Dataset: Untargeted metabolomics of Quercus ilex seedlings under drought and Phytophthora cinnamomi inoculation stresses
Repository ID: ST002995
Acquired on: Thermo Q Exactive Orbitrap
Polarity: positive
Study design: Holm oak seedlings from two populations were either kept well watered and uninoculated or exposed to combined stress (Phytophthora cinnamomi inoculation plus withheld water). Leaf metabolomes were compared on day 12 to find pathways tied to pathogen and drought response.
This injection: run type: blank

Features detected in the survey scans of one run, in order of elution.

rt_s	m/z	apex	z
756	202.9457	3.5e5	-
757	379.2295	6.8e5	-
757	128.0190	5.4e5	-
757	120.9943	4.8e5	-
757	403.1905	4.7e5	-
757	928.6939	4.6e5	-
757	487.3594	3.6e5	-
757	73.0132	3.7e5	-
757	113.0706	7.1e5	-
757	185.1062	4.6e5	-
757	114.0398	4.1e5	-
758	123.0914	1.3e6	-
758	80.9476	8.9e5	-
758	242.9249	4.4e5	-
758	180.0334	4.2e5	-
758	91.9798	3.6e5	-
758	600.5167	7.0e5	-
758	109.0758	5.6e5	-
758	475.4138	2.3e6	-
758	560.5028	1.8e6	1
758	562.5189	1.6e6	-
758	615.4285	1.3e6	-
758	831.6097	8.4e5	-
758	621.4450	7.7e5	-
758	577.5371	6.5e5	-
758	592.5293	6.3e5	-
758	316.2114	5.6e5	-
758	504.8664	5.5e5	-
758	231.0111	4.6e5	-
759	107.0489	1.2e6	-
759	590.5495	1.1e6	-
759	152.0457	8.5e5	-
759	419.3515	6.6e5	-
759	599.5136	1.4e6	-
759	576.5342	1.4e6	-
759	201.0998	1.2e6	-
759	331.2085	7.5e5	-
759	312.8882	6.0e5	-
759	179.0398	4.8e5	-
759	210.0065	4.5e5	-
760	346.8590	4.2e5	-
760	349.1826	4.0e5	-
760	498.8494	6.5e5	-
760	241.1406	5.0e5	-
760	217.0466	5.0e5	-
760	122.0809	4.0e5	-
761	136.0731	6.4e5	-
761	278.8929	4.3e5	-
761	622.8410	4.7e5	-
761	200.9735	4.6e5	-
761	116.9904	1.2e6	-
761	123.0995	4.8e5	-
761	928.6929	4.6e5	-
761	256.8894	3.7e5	-
762	300.9043	1.6e6	-
762	302.9363	4.9e5	-
762	90.0912	4.7e5	-
762	214.9986	4.4e5	-
762	324.2165	4.4e5	-
762	217.0680	3.5e5	-
762	232.9170	2.2e6	-
762	133.0294	1.2e6	-
762	245.0628	1.1e6	-
762	107.0369	9.2e5	-
762	239.1249	7.1e5	-
762	124.0755	5.2e5	-
762	114.0398	4.5e5	-
762	133.0301	1.0e6	-
762	231.0111	4.5e5	-
762	214.9882	4.5e5	-
763	136.1119	8.5e5	-
763	138.0911	6.2e5	-
763	150.1275	5.8e5	-
763	230.9658	5.3e5	-
763	349.1827	5.2e5	-
763	187.0441	4.4e5	-
763	353.2657	4.3e5	-
763	177.9573	3.9e5	-
763	369.1279	5.7e5	-
763	249.0642	5.3e5	-
763	167.9878	4.6e5	-
763	393.2969	4.1e5	-
763	203.1131	1.5e6	-
763	197.0781	1.4e6	-
763	204.9567	1.4e6	-
763	362.8746	1.3e6	-
763	156.9540	1.2e6	-
763	166.0640	1.1e6	-
763	186.0069	8.1e5	-
763	149.0200	7.2e5	-
763	183.0624	7.0e5	-
763	239.0884	6.1e5	-
763	254.8990	5.0e5	-
763	346.9097	4.7e5	-
763	223.1302	4.4e5	-
763	284.9866	4.1e5	-
763	202.9457	3.8e5	-
763	89.9608	3.7e5	-
763	508.8562	3.4e5	-
764	193.0554	1.2e6	-
